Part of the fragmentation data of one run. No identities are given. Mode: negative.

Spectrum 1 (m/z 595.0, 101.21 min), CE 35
531.1 (999) 550.3 (47) 551.2 (42) 577.5 (56)

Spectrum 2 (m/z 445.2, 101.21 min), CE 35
335.2 (335) 337.3 (554) 339.3 (378) 353.3 (599) 355.2 (647) 381.0 (706) 387.2 (313) 388.4 (903) 389.3 (475) 390.3 (386) 399.6 (311) 409.3 (999) 427.3 (939) 429.4 (353)

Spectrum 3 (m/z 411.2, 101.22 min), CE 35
281.2 (108) 339.3 (999) 347.6 (50) 348.5 (55) 349.4 (87) 357.2 (499) 365.8 (81) 367.2 (425) 382.7 (90) 390.6 (89) 391.5 (78) 392.4 (812) 393.4 (939) 395.4 (48)

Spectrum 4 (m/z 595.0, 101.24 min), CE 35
339.2 (46) 531.0 (999) 535.4 (48) 541.1 (83) 549.2 (105) 550.4 (123) 551.3 (44) 576.0 (77) 577.0 (73) 577.7 (60)

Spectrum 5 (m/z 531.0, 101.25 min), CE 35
169.0 (182) 218.9 (110) 269.0 (315) 281.0 (999) 308.8 (90) 331.2 (952) 381.1 (411) 479.4 (110) 486.4 (90) 495.4 (256) 496.3 (108) 512.4 (169) 513.3 (353) 515.3 (149)

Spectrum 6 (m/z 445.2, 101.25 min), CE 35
337.4 (145) 353.4 (445) 354.6 (152) 355.5 (177) 381.0 (546) 387.3 (196) 388.4 (999) 389.4 (363) 390.5 (218) 401.2 (195) 407.3 (380) 409.5 (380) 426.3 (184) 427.4 (461)

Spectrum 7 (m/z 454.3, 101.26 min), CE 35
407.3 (670) 408.4 (999) 435.1 (51) 436.2 (50)

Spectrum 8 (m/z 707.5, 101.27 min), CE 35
299.3 (999) 311.2 (79) 633.9 (116) 645.9 (102) 648.7 (133) 653.5 (115) 661.7 (136) 662.9 (81) 664.7 (44) 671.5 (91) 673.6 (58) 688.9 (269) 689.8 (151) 693.0 (43)

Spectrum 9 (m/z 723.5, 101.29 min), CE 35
253.4 (289) 297.2 (999) 309.5 (96) 315.0 (382) 387.4 (471) 497.4 (128) 541.4 (96) 577.4 (123) 651.9 (186) 659.1 (288) 679.4 (430) 681.2 (98) 705.1 (254) 705.8 (152)

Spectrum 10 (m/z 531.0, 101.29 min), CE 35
168.9 (249) 219.2 (136) 269.0 (141) 281.0 (999) 286.0 (66) 331.1 (972) 381.1 (363) 382.0 (89) 477.2 (55) 484.3 (67) 486.5 (79) 512.2 (316) 513.4 (359) 514.4 (102)

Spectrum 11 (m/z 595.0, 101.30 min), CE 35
531.1 (999) 541.0 (106) 550.4 (131) 575.8 (47) 576.6 (48) 577.4 (68) 578.6 (106) 579.4 (88)

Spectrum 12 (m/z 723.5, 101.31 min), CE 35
253.2 (999) 297.7 (519) 387.7 (351) 388.4 (551) 422.0 (265) 496.1 (295) 637.8 (300) 664.5 (472) 665.5 (897) 678.3 (294) 687.9 (405) 705.5 (261) 706.3 (925) 707.4 (321)

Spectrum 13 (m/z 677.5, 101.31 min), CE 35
269.2 (77) 299.5 (104) 389.2 (86) 561.5 (167) 562.9 (84) 593.1 (292) 599.6 (81) 602.9 (144) 613.1 (999) 615.8 (418) 631.7 (77) 633.5 (104) 641.7 (145) 659.8 (602)

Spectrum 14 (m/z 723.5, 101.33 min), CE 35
253.4 (266) 278.9 (226) 297.3 (999) 315.0 (576) 387.5 (766) 564.4 (245) 631.5 (163) 642.6 (221) 651.7 (181) 659.4 (266) 669.5 (245) 685.9 (309) 705.5 (410) 706.3 (368)

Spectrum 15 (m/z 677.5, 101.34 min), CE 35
339.3 (119) 507.3 (105) 593.1 (641) 609.3 (167) 613.0 (999) 615.7 (263) 619.9 (110) 630.9 (144) 633.3 (218) 634.3 (259) 641.3 (238) 655.2 (172) 659.2 (400) 659.9 (424)

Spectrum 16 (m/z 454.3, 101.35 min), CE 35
407.3 (593) 408.3 (999) 436.1 (89)

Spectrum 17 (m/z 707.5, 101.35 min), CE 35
299.3 (999) 359.4 (95) 545.2 (127) 607.0 (62) 617.2 (65) 644.9 (161) 647.6 (98) 653.5 (289) 660.7 (170) 671.1 (155) 671.7 (113) 688.5 (123) 689.6 (277) 692.0 (94)

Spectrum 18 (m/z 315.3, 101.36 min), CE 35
253.7 (168) 254.4 (999) 298.3 (834)

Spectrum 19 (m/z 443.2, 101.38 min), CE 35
237.3 (89) 259.4 (156) 295.2 (134) 335.2 (204) 337.3 (144) 353.3 (535) 355.1 (102) 387.3 (999) 388.5 (145) 389.4 (380) 399.3 (204) 407.3 (365) 424.6 (156) 425.2 (530)

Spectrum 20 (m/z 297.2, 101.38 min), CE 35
183.1 (71) 253.4 (999) 279.3 (288)

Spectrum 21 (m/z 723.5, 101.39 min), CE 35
253.3 (349) 279.2 (238) 297.3 (999) 315.4 (255) 387.4 (329) 425.5 (252) 628.1 (225) 651.2 (351) 663.7 (192) 678.7 (209) 687.4 (291) 704.3 (199) 705.1 (465) 707.5 (291)

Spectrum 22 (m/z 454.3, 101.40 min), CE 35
407.3 (740) 408.4 (999) 435.2 (51) 436.0 (64)

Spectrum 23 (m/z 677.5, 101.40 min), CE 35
269.2 (170) 299.4 (110) 311.2 (104) 343.2 (123) 369.2 (89) 575.6 (169) 593.0 (999) 609.3 (99) 613.1 (610) 615.7 (319) 631.2 (239) 633.0 (289) 659.0 (117) 659.8 (960)

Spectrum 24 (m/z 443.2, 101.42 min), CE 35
277.3 (135) 293.1 (113) 295.1 (90) 353.2 (537) 355.2 (199) 383.4 (110) 387.2 (999) 388.3 (188) 389.3 (275) 399.3 (165) 406.1 (143) 407.2 (453) 424.6 (358) 425.4 (286)

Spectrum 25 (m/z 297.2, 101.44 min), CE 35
183.0 (70) 253.3 (999) 279.3 (177)

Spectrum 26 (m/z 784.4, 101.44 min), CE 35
454.3 (999) 748.6 (152)

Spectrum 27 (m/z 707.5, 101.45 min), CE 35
299.3 (999) 408.4 (68) 459.7 (47) 626.3 (86) 644.7 (73) 647.9 (62) 650.0 (55) 653.3 (198) 660.8 (121) 661.4 (64) 663.3 (119) 689.0 (127) 689.7 (332) 690.5 (60)

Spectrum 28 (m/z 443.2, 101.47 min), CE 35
225.1 (106) 277.2 (131) 285.4 (131) 335.4 (213) 337.4 (270) 353.2 (666) 355.5 (161) 387.4 (999) 389.4 (411) 390.3 (166) 407.4 (483) 424.3 (195) 425.4 (374) 439.5 (137)

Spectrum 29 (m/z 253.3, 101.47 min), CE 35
209.1 (65) 225.2 (591) 235.3 (129) 237.3 (999)

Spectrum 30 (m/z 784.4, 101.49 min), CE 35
439.2 (45) 454.2 (999) 748.4 (224)

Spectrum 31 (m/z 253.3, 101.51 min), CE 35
209.2 (59) 225.2 (395) 235.1 (101) 237.2 (999)

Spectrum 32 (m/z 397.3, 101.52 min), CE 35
325.3 (670) 335.5 (103) 339.2 (130) 343.4 (999) 353.2 (125) 359.3 (48) 377.3 (49) 379.3 (194)

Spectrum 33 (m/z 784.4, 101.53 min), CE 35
454.2 (999) 748.6 (217) 766.0 (41)

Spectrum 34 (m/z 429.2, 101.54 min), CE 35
161.0 (97) 263.3 (167) 325.2 (147) 339.3 (999) 341.4 (942) 343.4 (84) 357.1 (102) 367.2 (82) 385.3 (143) 393.2 (111) 396.6 (121) 410.5 (100) 411.3 (885) 414.4 (112)

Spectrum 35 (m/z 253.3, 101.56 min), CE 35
225.2 (517) 235.2 (105) 237.2 (999)

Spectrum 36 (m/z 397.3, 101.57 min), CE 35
317.2 (106) 325.4 (595) 333.4 (52) 335.4 (90) 339.5 (82) 343.4 (999) 351.4 (96) 353.3 (162) 367.5 (83) 379.2 (426)

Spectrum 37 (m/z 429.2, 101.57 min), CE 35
177.1 (95) 263.3 (140) 325.3 (142) 339.3 (999) 341.4 (937) 343.2 (124) 357.4 (105) 387.2 (132) 387.9 (77) 393.3 (89) 410.8 (160) 411.4 (364) 412.4 (74) 414.4 (124)

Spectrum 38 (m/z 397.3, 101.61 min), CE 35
311.1 (84) 325.3 (800) 327.3 (80) 335.4 (74) 337.5 (45) 339.4 (131) 343.4 (999) 351.4 (62) 353.3 (150) 354.1 (45) 360.7 (67) 378.9 (155) 379.5 (139)

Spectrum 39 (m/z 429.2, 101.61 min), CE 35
158.9 (117) 263.2 (160) 323.3 (79) 325.3 (179) 339.2 (814) 341.4 (999) 343.5 (77) 354.1 (62) 357.4 (201) 373.3 (67) 375.4 (97) 393.4 (219) 401.4 (81) 411.3 (821)

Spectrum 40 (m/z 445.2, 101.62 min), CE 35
335.4 (218) 339.4 (191) 353.3 (370) 355.3 (320) 380.9 (482) 388.4 (999) 389.3 (364) 390.2 (188) 399.3 (186) 401.3 (383) 407.4 (186) 409.4 (233) 426.1 (231) 427.2 (689)

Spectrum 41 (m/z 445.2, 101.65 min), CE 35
353.3 (531) 355.5 (472) 381.1 (898) 387.6 (343) 388.4 (763) 389.4 (439) 399.3 (766) 400.2 (371) 401.1 (999) 407.4 (538) 409.4 (460) 417.4 (366) 426.8 (843) 429.1 (433)

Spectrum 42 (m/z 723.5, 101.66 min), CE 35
253.3 (312) 315.0 (999) 316.2 (136) 353.2 (137) 387.3 (241) 388.3 (244) 591.5 (134) 609.2 (156) 651.6 (433) 652.8 (214) 669.6 (168) 678.5 (253) 705.7 (883) 707.1 (299)

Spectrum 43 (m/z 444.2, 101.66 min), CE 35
179.0 (133) 264.2 (66) 354.4 (190) 387.5 (999) 388.8 (641) 389.6 (234) 390.4 (121) 399.4 (209) 400.4 (228) 407.4 (172) 408.4 (86) 425.8 (294) 426.5 (85) 429.6 (82)

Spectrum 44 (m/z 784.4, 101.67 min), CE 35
441.3 (60) 454.2 (173) 455.3 (280) 456.2 (999) 748.5 (95) 749.9 (64) 750.7 (136)

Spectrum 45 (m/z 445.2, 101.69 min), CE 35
353.3 (515) 354.3 (179) 355.4 (284) 381.2 (496) 388.4 (999) 389.5 (343) 391.4 (271) 393.4 (197) 401.3 (214) 407.3 (518) 408.6 (177) 409.5 (509) 426.0 (197) 427.3 (494)

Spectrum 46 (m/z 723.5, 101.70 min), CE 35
253.3 (731) 254.3 (500) 297.4 (560) 298.3 (311) 315.2 (522) 316.3 (269) 387.4 (999) 388.4 (310) 652.7 (525) 654.7 (285) 681.6 (426) 692.2 (274) 704.0 (265) 705.8 (929)

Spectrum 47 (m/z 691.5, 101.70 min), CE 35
297.3 (188) 413.4 (182) 472.4 (181) 583.5 (271) 597.3 (170) 605.6 (178) 634.3 (156) 637.2 (197) 647.2 (250) 655.8 (936) 668.8 (219) 672.7 (888) 673.6 (999) 675.0 (175)

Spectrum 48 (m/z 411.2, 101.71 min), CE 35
281.3 (189) 337.0 (49) 339.3 (879) 349.4 (213) 353.4 (42) 357.3 (243) 365.3 (85) 366.5 (58) 367.1 (191) 390.4 (96) 391.5 (103) 392.4 (999) 393.4 (470) 396.2 (42)

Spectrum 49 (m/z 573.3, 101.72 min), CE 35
519.5 (999) 555.4 (61)

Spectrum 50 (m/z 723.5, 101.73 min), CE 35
253.3 (758) 297.4 (387) 315.1 (999) 339.4 (129) 507.7 (145) 510.3 (107) 591.7 (96) 631.3 (160) 645.8 (166) 651.0 (154) 651.6 (287) 679.2 (185) 704.7 (367) 705.9 (457)

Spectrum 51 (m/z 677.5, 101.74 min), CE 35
297.3 (163) 325.4 (150) 339.4 (543) 368.2 (174) 569.8 (215) 593.0 (714) 613.1 (847) 615.9 (999) 619.5 (148) 631.4 (169) 632.5 (217) 633.7 (176) 659.2 (445) 660.1 (574)

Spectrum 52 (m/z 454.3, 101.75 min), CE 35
407.4 (934) 408.4 (999) 435.3 (46) 436.1 (74)

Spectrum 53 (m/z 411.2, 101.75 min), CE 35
239.2 (47) 281.4 (222) 339.4 (999) 347.1 (51) 349.3 (120) 353.3 (57) 357.4 (392) 367.1 (200) 375.3 (75) 390.4 (97) 391.5 (174) 392.5 (848) 393.5 (686) 395.0 (189)

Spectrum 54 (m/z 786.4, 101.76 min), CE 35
441.3 (49) 454.2 (299) 455.3 (284) 456.2 (999) 748.4 (83) 749.7 (56) 750.6 (136)

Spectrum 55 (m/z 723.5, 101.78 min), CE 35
253.3 (762) 297.3 (603) 315.2 (999) 339.5 (205) 367.3 (112) 387.5 (286) 393.4 (130) 629.3 (141) 637.7 (136) 651.6 (145) 679.1 (397) 680.1 (98) 687.6 (89) 705.5 (576)

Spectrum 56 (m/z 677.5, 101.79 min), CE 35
339.2 (339) 451.1 (105) 501.0 (105) 589.7 (108) 593.0 (366) 605.1 (148) 613.1 (999) 615.9 (373) 616.7 (174) 633.6 (398) 641.5 (347) 657.1 (145) 659.7 (648) 662.4 (114)

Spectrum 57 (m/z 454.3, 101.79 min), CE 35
407.4 (651) 408.3 (999) 435.2 (67)

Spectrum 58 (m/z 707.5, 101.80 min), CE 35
299.3 (999) 446.5 (48) 601.8 (66) 603.5 (63) 645.9 (113) 653.3 (234) 661.4 (110) 663.8 (55) 669.3 (44) 671.4 (54) 688.9 (113) 689.7 (288)

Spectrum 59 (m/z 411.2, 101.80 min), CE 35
281.4 (145) 330.8 (61) 339.4 (881) 341.2 (47) 349.4 (115) 357.4 (322) 365.3 (82) 366.5 (62) 367.4 (188) 390.4 (111) 391.3 (121) 392.4 (999) 393.4 (427) 396.3 (56)

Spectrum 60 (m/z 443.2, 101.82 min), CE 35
335.2 (106) 337.4 (173) 339.4 (99) 353.3 (574) 355.3 (132) 387.4 (999) 388.4 (206) 389.5 (193) 398.2 (277) 399.4 (173) 400.6 (93) 407.4 (357) 424.6 (127) 425.5 (215)

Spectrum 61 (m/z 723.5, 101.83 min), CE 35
253.2 (999) 297.3 (480) 315.3 (782) 387.6 (318) 455.6 (148) 527.3 (121) 551.5 (129) 655.6 (232) 660.8 (115) 678.9 (438) 695.9 (125) 704.8 (267) 705.6 (508) 707.8 (268)

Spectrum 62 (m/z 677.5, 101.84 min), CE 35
269.3 (178) 337.3 (167) 339.2 (421) 363.1 (228) 460.3 (363) 575.9 (204) 604.0 (170) 609.5 (372) 613.0 (958) 615.7 (832) 617.6 (171) 631.6 (341) 634.1 (892) 659.6 (999)

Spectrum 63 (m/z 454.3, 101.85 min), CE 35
407.3 (783) 408.4 (999) 435.2 (60) 436.1 (42)

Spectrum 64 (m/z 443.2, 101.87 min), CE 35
335.2 (150) 337.3 (172) 339.4 (109) 353.4 (329) 355.4 (106) 371.4 (100) 387.4 (999) 388.4 (150) 389.5 (240) 396.1 (86) 398.5 (109) 399.4 (269) 407.2 (330) 425.3 (338)

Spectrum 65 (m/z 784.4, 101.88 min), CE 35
439.2 (40) 454.3 (999) 748.5 (146)

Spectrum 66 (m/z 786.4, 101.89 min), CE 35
454.3 (202) 455.2 (282) 456.3 (999) 748.5 (96) 749.6 (59) 750.5 (113)

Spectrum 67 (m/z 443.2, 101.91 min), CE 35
259.3 (88) 277.2 (89) 335.3 (139) 337.2 (112) 339.3 (151) 353.4 (420) 369.2 (73) 387.4 (999) 388.4 (173) 389.3 (169) 399.4 (195) 407.4 (500) 424.4 (150) 425.3 (524)

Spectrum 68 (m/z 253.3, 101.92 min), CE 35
225.3 (477) 235.3 (114) 237.2 (999)

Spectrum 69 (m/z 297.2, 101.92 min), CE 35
183.0 (70) 253.3 (999) 279.3 (63)

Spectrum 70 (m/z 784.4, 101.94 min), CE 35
454.2 (999) 748.5 (234)

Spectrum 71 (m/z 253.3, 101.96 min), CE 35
209.2 (56) 225.3 (500) 235.3 (171) 237.2 (999)

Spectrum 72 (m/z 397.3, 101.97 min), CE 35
199.4 (43) 207.2 (46) 325.4 (869) 329.2 (58) 335.3 (134) 337.4 (67) 339.5 (168) 343.4 (999) 351.8 (61) 353.3 (170) 354.1 (42) 355.1 (44) 361.3 (44) 379.3 (449)

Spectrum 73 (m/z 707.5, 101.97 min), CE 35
299.3 (999) 341.3 (42) 359.3 (67) 363.3 (52) 644.5 (72) 646.3 (40) 653.4 (286) 661.3 (47) 663.7 (98) 671.1 (109) 688.7 (187) 689.7 (209)

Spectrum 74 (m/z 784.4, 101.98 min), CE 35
454.2 (999) 748.1 (43) 748.8 (123)

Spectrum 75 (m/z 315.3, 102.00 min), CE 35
253.3 (999) 297.3 (701)

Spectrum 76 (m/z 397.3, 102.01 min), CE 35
279.0 (42) 299.3 (50) 325.3 (999) 329.5 (45) 333.4 (50) 335.1 (48) 337.5 (113) 339.3 (112) 343.4 (729) 351.5 (52) 353.3 (153) 361.3 (103) 378.6 (76) 379.4 (290)

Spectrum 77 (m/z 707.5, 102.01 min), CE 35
299.3 (999) 589.4 (41) 636.3 (60) 653.5 (117) 661.2 (49) 663.8 (43) 664.5 (51) 671.5 (128) 688.9 (196) 689.8 (86)

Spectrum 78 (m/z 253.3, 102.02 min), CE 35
195.1 (40) 209.2 (162) 225.3 (506) 235.1 (267) 237.2 (999)

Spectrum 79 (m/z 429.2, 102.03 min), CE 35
179.1 (149) 315.4 (72) 320.8 (92) 325.2 (131) 339.4 (999) 341.3 (672) 343.3 (128) 357.5 (180) 368.0 (76) 385.1 (119) 393.3 (186) 410.2 (84) 411.4 (418) 414.2 (84)

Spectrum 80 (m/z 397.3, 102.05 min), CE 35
321.2 (40) 325.4 (632) 329.4 (80) 335.4 (40) 339.3 (94) 343.4 (999) 353.4 (60) 379.2 (231)

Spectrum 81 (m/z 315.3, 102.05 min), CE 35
253.3 (999) 297.3 (773)

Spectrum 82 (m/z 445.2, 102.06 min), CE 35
191.1 (272) 339.3 (243) 353.2 (605) 356.9 (392) 381.2 (779) 387.4 (361) 388.4 (999) 389.4 (749) 390.5 (236) 400.4 (399) 401.4 (573) 408.3 (235) 426.2 (267) 427.3 (389)

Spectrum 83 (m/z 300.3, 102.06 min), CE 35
239.3 (118) 253.4 (999) 254.2 (383) 255.4 (147) 256.2 (84) 281.3 (148) 282.3 (225)

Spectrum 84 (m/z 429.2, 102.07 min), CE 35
179.1 (76) 263.4 (62) 311.3 (67) 339.4 (770) 341.4 (999) 343.3 (135) 357.4 (96) 375.2 (92) 385.4 (115) 393.5 (81) 396.5 (85) 399.2 (65) 410.4 (60) 411.3 (504)

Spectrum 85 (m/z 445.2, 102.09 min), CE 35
335.3 (420) 337.3 (291) 353.4 (746) 354.7 (267) 355.4 (217) 373.3 (364) 381.0 (999) 387.4 (243) 388.5 (656) 389.5 (351) 401.4 (490) 408.4 (277) 426.4 (305) 427.3 (796)

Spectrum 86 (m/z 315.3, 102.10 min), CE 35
253.3 (999) 297.4 (799)

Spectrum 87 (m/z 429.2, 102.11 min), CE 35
175.9 (171) 179.0 (273) 263.3 (274) 325.2 (150) 326.3 (202) 339.4 (814) 341.3 (999) 343.3 (194) 357.3 (405) 367.3 (150) 385.5 (289) 393.4 (225) 411.4 (980) 412.8 (145)

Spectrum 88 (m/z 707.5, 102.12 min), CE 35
299.4 (999) 300.3 (333) 588.3 (82) 603.8 (66) 621.6 (126) 633.8 (133) 646.8 (136) 653.7 (113) 654.6 (111) 664.0 (202) 665.7 (130) 689.7 (414) 690.5 (186) 691.5 (82)

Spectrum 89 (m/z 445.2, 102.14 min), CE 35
169.0 (246) 335.3 (248) 337.1 (295) 353.3 (410) 354.2 (252) 355.2 (505) 381.1 (744) 387.4 (381) 388.4 (651) 389.4 (370) 401.0 (999) 407.5 (553) 426.5 (411) 427.3 (744)

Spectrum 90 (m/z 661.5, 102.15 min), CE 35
327.3 (223) 339.1 (356) 406.9 (280) 408.3 (375) 421.6 (441) 473.4 (262) 571.1 (275) 593.6 (309) 607.5 (359) 617.9 (492) 625.6 (999) 643.3 (647) 644.2 (684) 645.4 (354)

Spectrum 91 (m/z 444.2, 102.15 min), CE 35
353.2 (188) 354.7 (113) 387.4 (999) 388.5 (206) 389.4 (173) 398.2 (88) 399.5 (144) 400.5 (122) 407.4 (432) 408.3 (372) 415.3 (84) 425.4 (482) 426.4 (249) 437.4 (76)

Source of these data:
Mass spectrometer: LTQ-FT (Thermo Fisher Scientific)
Sample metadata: blank or medium control
Study: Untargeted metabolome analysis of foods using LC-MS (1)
